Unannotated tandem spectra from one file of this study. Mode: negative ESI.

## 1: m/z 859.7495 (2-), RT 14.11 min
194.946 <100%>
838.713 <65%>
740.730 <58%>
936.687 <54%>
176.936 <49%>
1306.510 <17%>
722.725 <16%>
1215.365 <16%>
516.818 <16%>
216.928 <15%>
674.903 <14%>
202.070 <12%>
315.900 <12%>
277.688 <10%>
189.316 <10%>
193.057 <9%>

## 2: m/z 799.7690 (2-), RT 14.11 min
194.946 <100%>
718.757 <93%>
816.722 <56%>
176.937 <39%>
700.737 <27%>
1530.887 <19%>
620.776 <18%>
194.931 <16%>
551.240 <14%>
430.397 <13%>
229.825 <11%>
231.583 <11%>
164.970 <10%>
173.663 <10%>
120.805 <8%>
130.820 <8%>

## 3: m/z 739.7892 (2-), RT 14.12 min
194.946 <100%>
696.762 <57%>
176.936 <57%>
598.786 <47%>
216.929 <18%>
587.473 <18%>
1456.461 <17%>
794.752 <16%>
580.778 <15%>
634.287 <13%>
532.161 <13%>
402.692 <12%>
172.373 <11%>
107.067 <11%>
111.978 <11%>
192.441 <11%>
202.086 <11%>

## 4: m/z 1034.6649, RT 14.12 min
833.573 <100%>
617.095 <88%>
871.903 <88%>
286.359 <81%>
238.827 <69%>
133.826 <62%>

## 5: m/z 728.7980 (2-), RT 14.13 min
336.890 <100%>
434.863 <46%>
194.947 <43%>
576.805 <20%>
318.875 <18%>
176.936 <17%>
478.826 <15%>
775.202 <14%>
1442.576 <14%>
336.925 <13%>
397.222 <12%>
316.631 <11%>
104.900 <11%>
240.686 <10%>

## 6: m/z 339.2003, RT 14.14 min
339.200 <100%>
96.970 <4%>
183.013 <3%>
73.015 <3%>
155.133 <2%>
222.008 <2%>
87.867 <2%>
138.931 <2%>

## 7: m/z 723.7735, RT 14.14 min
96.970 <100%>
194.947 <47%>
176.936 <46%>
78.959 <17%>
712.117 <16%>
272.336 <11%>

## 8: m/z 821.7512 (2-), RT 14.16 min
194.947 <100%>
958.666 <92%>
176.936 <68%>
860.688 <35%>
216.928 <23%>
726.692 <20%>
535.240 <17%>
445.763 <17%>
410.634 <15%>
366.169 <15%>
160.237 <13%>
271.147 <12%>
158.877 <10%>
167.667 <10%>
137.927 <9%>
173.059 <9%>
147.758 <9%>

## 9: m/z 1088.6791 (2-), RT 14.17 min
696.767 <100%>
647.779 <37%>
580.776 <34%>
598.787 <32%>
743.354 <21%>
599.043 <18%>
473.079 <18%>
344.848 <17%>
538.227 <15%>
245.712 <15%>
209.895 <11%>
152.131 <10%>

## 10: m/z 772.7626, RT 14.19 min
442.807 <100%>
460.817 <89%>
478.831 <76%>
96.970 <55%>
194.946 <44%>
424.798 <36%>
558.794 <33%>
576.810 <31%>
176.936 <30%>
420.826 <15%>
522.772 <15%>
216.928 <14%>
78.959 <13%>
219.941 <10%>
610.331 <9%>
540.792 <9%>
575.078 <8%>
193.178 <8%>

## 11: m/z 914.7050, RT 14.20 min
96.970 <100%>
566.737 <28%>
620.770 <26%>
584.744 <24%>
198.918 <24%>
602.763 <20%>
216.929 <20%>
194.946 <20%>
682.722 <18%>
78.959 <17%>
189.904 <16%>
125.852 <16%>
362.942 <16%>

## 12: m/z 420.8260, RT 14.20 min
80.965 <100%>
383.878 <23%>
368.454 <21%>
118.137 <16%>

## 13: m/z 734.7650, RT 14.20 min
96.970 <100%>
176.936 <50%>
194.947 <44%>
78.959 <24%>
502.666 <12%>
246.798 <11%>
540.779 <11%>

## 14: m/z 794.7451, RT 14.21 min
544.754 <100%>
526.745 <96%>
96.969 <72%>
580.774 <37%>
562.763 <36%>
464.791 <29%>
442.808 <20%>
176.936 <19%>
204.233 <19%>
198.918 <18%>
78.959 <16%>
194.947 <15%>
79.081 <15%>

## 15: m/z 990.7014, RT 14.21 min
598.791 <100%>
544.754 <51%>
96.970 <31%>
176.936 <26%>
562.771 <22%>
696.768 <21%>
78.959 <19%>
194.946 <17%>
228.286 <13%>
146.996 <13%>
100.023 <12%>
87.913 <12%>

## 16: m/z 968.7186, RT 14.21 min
576.805 <100%>
176.936 <65%>
96.970 <60%>
194.947 <56%>
460.818 <29%>
478.830 <20%>
442.808 <19%>
539.878 <19%>
542.158 <17%>
741.134 <17%>
593.389 <17%>
947.797 <15%>
137.944 <13%>
119.902 <12%>
92.911 <12%>

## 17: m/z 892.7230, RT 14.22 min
598.788 <100%>
544.754 <96%>
580.777 <44%>
194.946 <42%>
562.768 <33%>
96.970 <29%>
198.917 <26%>
176.937 <25%>
482.803 <22%>
469.038 <21%>
514.174 <20%>
521.698 <19%>
79.966 <17%>
172.956 <17%>
79.058 <16%>

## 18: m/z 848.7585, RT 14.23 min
456.848 <100%>
96.970 <41%>
194.946 <39%>
438.837 <35%>
420.825 <22%>
591.438 <22%>
176.936 <22%>
538.684 <22%>
477.073 <20%>
697.911 <19%>

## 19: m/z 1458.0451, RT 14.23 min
281.249 <100%>
1458.045 <59%>
152.996 <36%>
283.264 <33%>
701.514 <25%>
417.241 <22%>
699.498 <21%>
1411.744 <6%>
1021.721 <6%>
419.259 <6%>
919.361 <6%>
302.934 <5%>
694.667 <5%>
113.999 <4%>

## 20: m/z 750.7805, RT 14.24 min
456.846 <100%>
96.970 <39%>
194.947 <38%>
420.825 <36%>
438.836 <35%>
176.936 <34%>
216.929 <22%>
402.812 <11%>
318.876 <8%>
78.959 <8%>
198.917 <7%>
340.856 <6%>
539.183 <6%>
395.289 <6%>
287.246 <6%>
197.019 <5%>
322.848 <5%>
96.903 <5%>
69.984 <5%>

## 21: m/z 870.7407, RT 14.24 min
176.936 <100%>
442.806 <97%>
96.970 <95%>
576.805 <83%>
478.828 <81%>
460.816 <70%>
194.946 <38%>
541.731 <17%>
424.796 <16%>

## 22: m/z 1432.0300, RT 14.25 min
1432.030 <100%>
283.265 <90%>
255.233 <88%>
281.248 <85%>
152.996 <62%>
673.482 <41%>
701.519 <41%>
391.226 <29%>
419.256 <20%>
409.235 <8%>
417.244 <7%>
194.947 <6%>
549.497 <6%>
1388.534 <6%>
393.969 <5%>

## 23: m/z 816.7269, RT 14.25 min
96.969 <100%>
566.739 <94%>
602.754 <81%>
627.073 <60%>
620.770 <59%>
574.742 <55%>
301.777 <53%>
539.966 <52%>
548.727 <50%>

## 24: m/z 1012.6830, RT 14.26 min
584.751 <100%>
96.969 <92%>
718.745 <80%>
299.670 <70%>
793.577 <68%>
207.936 <61%>
124.987 <61%>
376.272 <56%>
76.003 <56%>
401.041 <54%>
180.000 <53%>

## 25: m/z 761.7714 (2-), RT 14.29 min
194.947 <100%>
838.709 <76%>
176.936 <76%>
686.698 <53%>
740.728 <49%>
722.723 <38%>
1419.851 <18%>
704.713 <15%>
779.592 <15%>
213.976 <14%>
342.009 <14%>
216.927 <14%>
405.989 <13%>
340.218 <13%>
452.009 <11%>
133.499 <10%>
148.337 <10%>

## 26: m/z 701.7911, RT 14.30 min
96.970 <100%>
194.947 <91%>
176.936 <65%>
216.928 <12%>
620.789 <11%>
430.476 <11%>
473.708 <10%>
185.099 <10%>
78.959 <9%>
52.980 <8%>

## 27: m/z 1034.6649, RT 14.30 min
668.679 <100%>
704.713 <73%>
194.947 <65%>
717.852 <62%>
96.970 <57%>
207.956 <57%>
695.924 <56%>
910.048 <51%>
150.016 <48%>
94.971 <47%>
87.864 <44%>

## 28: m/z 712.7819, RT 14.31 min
96.970 <100%>
194.947 <74%>
176.936 <41%>
501.094 <12%>
216.928 <12%>
78.959 <11%>
694.179 <11%>
600.691 <11%>
154.855 <11%>
187.211 <11%>
634.563 <10%>
339.137 <10%>
106.948 <10%>
192.246 <10%>
428.280 <10%>
197.221 <8%>
72.105 <8%>

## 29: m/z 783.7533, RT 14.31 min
96.970 <100%>
194.947 <59%>
176.936 <27%>
216.928 <17%>
767.523 <16%>
87.068 <15%>

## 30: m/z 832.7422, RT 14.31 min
96.970 <100%>
194.947 <33%>
176.936 <32%>
198.917 <26%>
615.938 <19%>
326.279 <16%>
87.866 <16%>
85.965 <14%>

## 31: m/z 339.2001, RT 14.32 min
339.200 <100%>
96.970 <4%>
78.959 <4%>
200.922 <3%>
183.146 <2%>
282.241 <2%>

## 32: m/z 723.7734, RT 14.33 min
96.970 <100%>
176.936 <63%>
194.947 <42%>
216.929 <14%>
306.691 <13%>
78.959 <13%>
127.103 <10%>

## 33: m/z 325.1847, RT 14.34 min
325.185 <100%>
183.012 <1%>
73.087 <1%>
60.056 <1%>

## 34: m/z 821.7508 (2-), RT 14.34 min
194.947 <100%>
958.667 <82%>
176.936 <75%>
860.685 <34%>
726.689 <22%>
1276.240 <21%>
1302.795 <18%>
1199.007 <18%>
251.940 <17%>
479.832 <15%>
198.919 <15%>
547.387 <15%>
356.757 <14%>
486.113 <14%>
216.929 <13%>
204.819 <12%>

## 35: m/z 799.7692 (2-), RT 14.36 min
194.946 <100%>
816.723 <69%>
718.748 <67%>
176.936 <29%>
866.369 <16%>
620.772 <15%>
466.497 <14%>
541.063 <14%>
366.690 <13%>
216.929 <11%>
312.216 <11%>
181.083 <10%>
116.652 <7%>

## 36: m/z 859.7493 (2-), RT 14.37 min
194.947 <100%>
838.708 <99%>
936.684 <87%>
176.936 <28%>
722.723 <25%>
740.734 <23%>
718.744 <20%>
423.539 <17%>
406.590 <16%>
216.927 <16%>
313.819 <16%>
499.533 <15%>
253.934 <13%>
149.716 <10%>
181.093 <10%>
130.875 <8%>

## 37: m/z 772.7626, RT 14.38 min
442.808 <100%>
460.819 <94%>
478.830 <77%>
96.970 <67%>
424.795 <45%>
176.936 <43%>
194.947 <42%>
522.774 <30%>
576.805 <15%>
78.959 <10%>
540.780 <10%>
318.878 <10%>
168.170 <9%>
178.873 <9%>
348.843 <9%>
143.891 <8%>
356.176 <8%>
212.037 <8%>
229.159 <8%>
68.028 <6%>

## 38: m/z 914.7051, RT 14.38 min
96.970 <100%>
620.766 <93%>
566.740 <35%>
216.929 <35%>
78.959 <25%>
757.099 <25%>
207.082 <24%>
88.047 <22%>

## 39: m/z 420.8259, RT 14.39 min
80.965 <100%>
322.890 <27%>
340.340 <25%>
366.105 <22%>
326.838 <20%>
57.076 <17%>

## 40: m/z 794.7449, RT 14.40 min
96.969 <100%>
526.745 <63%>
544.756 <57%>
464.788 <31%>
580.778 <30%>
562.762 <27%>
198.918 <24%>
176.936 <23%>
216.929 <17%>
78.959 <17%>
494.674 <15%>
787.276 <15%>
468.772 <15%>
442.806 <14%>
598.785 <14%>
73.104 <13%>
121.161 <13%>
86.990 <12%>

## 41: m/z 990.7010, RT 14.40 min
544.758 <100%>
598.789 <98%>
96.970 <94%>
194.947 <82%>
557.461 <54%>
231.733 <44%>
313.217 <41%>
438.969 <39%>
73.089 <39%>

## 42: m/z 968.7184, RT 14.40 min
576.807 <100%>
96.970 <76%>
194.947 <67%>
478.825 <26%>
683.364 <20%>
87.869 <19%>
924.547 <19%>
644.794 <18%>
616.865 <17%>
437.404 <16%>
198.093 <16%>
124.841 <16%>
88.862 <15%>
70.888 <15%>

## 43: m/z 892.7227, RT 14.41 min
598.787 <100%>
96.970 <83%>
544.757 <74%>
176.936 <36%>
562.764 <36%>
580.776 <34%>
526.746 <33%>
216.928 <26%>
194.946 <24%>
289.066 <19%>
482.796 <18%>
170.830 <17%>
165.168 <16%>
146.982 <15%>

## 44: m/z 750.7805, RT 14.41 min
456.846 <100%>
420.826 <49%>
194.947 <36%>
216.929 <34%>
438.836 <33%>
96.970 <31%>
318.877 <24%>
176.937 <22%>
336.889 <10%>
402.817 <10%>
198.919 <6%>
716.760 <6%>
695.203 <6%>
594.121 <5%>
80.112 <5%>
85.042 <4%>

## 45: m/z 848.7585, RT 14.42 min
456.844 <100%>
96.970 <53%>
194.947 <48%>
176.935 <25%>
420.826 <17%>
450.445 <13%>
280.702 <13%>
554.829 <13%>
328.120 <13%>
541.433 <13%>
354.911 <12%>
77.060 <12%>
84.110 <11%>

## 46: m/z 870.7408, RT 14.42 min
96.970 <100%>
576.804 <98%>
460.818 <94%>
478.830 <71%>
194.947 <67%>
442.807 <63%>
176.936 <42%>
857.506 <24%>
424.797 <21%>
245.893 <19%>
423.892 <18%>
175.941 <17%>
248.036 <17%>

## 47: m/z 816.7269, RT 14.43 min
96.970 <100%>
566.735 <46%>
584.748 <30%>
548.728 <30%>
78.959 <24%>
73.055 <19%>

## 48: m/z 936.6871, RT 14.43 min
686.694 <100%>
650.684 <84%>
704.703 <72%>
668.687 <56%>
720.959 <51%>
556.267 <48%>
96.970 <47%>
427.735 <46%>
197.958 <45%>
250.727 <45%>
283.239 <41%>
73.061 <38%>

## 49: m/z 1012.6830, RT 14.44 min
620.779 <100%>
584.751 <84%>
96.970 <81%>
513.856 <62%>
542.456 <61%>
194.947 <58%>
348.787 <57%>
603.001 <57%>
160.809 <54%>
180.036 <48%>
103.140 <43%>
73.063 <41%>

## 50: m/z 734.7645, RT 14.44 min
96.970 <100%>
176.936 <21%>
78.959 <19%>
216.928 <17%>
194.946 <15%>
655.668 <13%>
198.920 <13%>
418.844 <12%>
208.095 <12%>
237.812 <12%>
217.814 <10%>
65.957 <10%>

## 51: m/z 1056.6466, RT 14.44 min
981.508 <100%>
935.189 <89%>
935.383 <80%>
383.964 <77%>
729.705 <74%>

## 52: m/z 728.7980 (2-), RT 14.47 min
336.890 <100%>
194.946 <67%>
434.864 <49%>
576.807 <26%>
318.876 <26%>
1342.020 <15%>
839.834 <15%>
1318.593 <15%>
199.889 <14%>
186.383 <13%>
143.682 <13%>
255.974 <12%>
231.136 <12%>

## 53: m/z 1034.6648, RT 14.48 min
686.694 <100%>
96.969 <95%>
740.736 <90%>
668.690 <88%>
398.250 <72%>
684.263 <71%>
832.950 <70%>
801.508 <70%>
801.357 <68%>
314.063 <66%>
316.659 <65%>
128.100 <62%>
185.898 <61%>
171.910 <57%>
75.993 <56%>

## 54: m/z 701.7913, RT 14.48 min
96.970 <100%>
194.946 <77%>
176.936 <53%>
555.529 <14%>
258.778 <11%>
107.142 <10%>
59.089 <8%>
56.025 <8%>

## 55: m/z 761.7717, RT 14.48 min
96.970 <100%>
194.947 <86%>
176.936 <61%>
78.958 <17%>
216.929 <17%>
310.866 <12%>
162.132 <12%>
227.162 <12%>
126.932 <10%>

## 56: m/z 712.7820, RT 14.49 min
96.970 <100%>
194.946 <76%>
176.936 <52%>
78.959 <13%>
180.947 <13%>
499.721 <11%>
122.846 <9%>
258.172 <9%>
67.945 <8%>

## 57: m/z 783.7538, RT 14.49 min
96.970 <100%>
194.947 <58%>
216.929 <29%>
176.936 <28%>
198.918 <25%>
541.287 <17%>
618.802 <16%>
324.022 <15%>
477.012 <14%>
147.865 <14%>
257.178 <14%>

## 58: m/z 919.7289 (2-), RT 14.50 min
194.947 <100%>
958.674 <64%>
576.808 <64%>
860.694 <51%>
176.936 <29%>
842.684 <20%>
899.764 <18%>
788.634 <18%>
642.750 <17%>
216.928 <16%>
720.965 <16%>
746.304 <13%>
383.397 <13%>
165.390 <11%>
230.886 <11%>
188.462 <10%>
234.734 <10%>
187.734 <9%>
159.757 <8%>
128.661 <8%>

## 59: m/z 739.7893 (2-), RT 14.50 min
194.947 <100%>
696.766 <68%>
176.936 <42%>
598.786 <41%>
544.760 <14%>
899.956 <14%>
1479.175 <12%>
1013.087 <11%>
576.814 <11%>
660.163 <11%>
387.939 <10%>
631.100 <10%>
940.213 <10%>
456.841 <9%>
290.385 <9%>

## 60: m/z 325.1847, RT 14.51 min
325.185 <100%>
183.012 <3%>
91.317 <2%>

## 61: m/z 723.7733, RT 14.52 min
96.970 <100%>
194.947 <57%>
176.936 <49%>
78.959 <17%>
496.739 <16%>
538.093 <13%>
216.929 <13%>
217.926 <13%>
231.119 <12%>
75.877 <11%>
52.072 <10%>

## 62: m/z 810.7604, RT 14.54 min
194.947 <100%>
96.970 <77%>
176.936 <21%>
78.959 <15%>
262.883 <11%>
222.256 <10%>
155.987 <10%>

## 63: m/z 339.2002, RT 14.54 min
339.200 <100%>
302.871 <3%>
200.923 <2%>
96.970 <2%>
218.932 <2%>
305.283 <2%>
98.974 <2%>
222.065 <2%>
308.112 <2%>

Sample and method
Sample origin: Homo sapiens
Acquired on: Thermo Q Exactive Orbitrap
Preparation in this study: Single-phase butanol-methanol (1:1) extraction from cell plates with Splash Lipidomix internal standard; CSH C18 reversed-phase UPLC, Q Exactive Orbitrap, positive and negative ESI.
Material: LNCaP AI cells
Strain: LNCaP AI
Method: negative polarity, reversed-phase C18
Extract: butanol-methanol (1:1)
Run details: chromatography: Reversed phase; Acquity CSH C18 (100 x 2.1mm, 1.7um)
Data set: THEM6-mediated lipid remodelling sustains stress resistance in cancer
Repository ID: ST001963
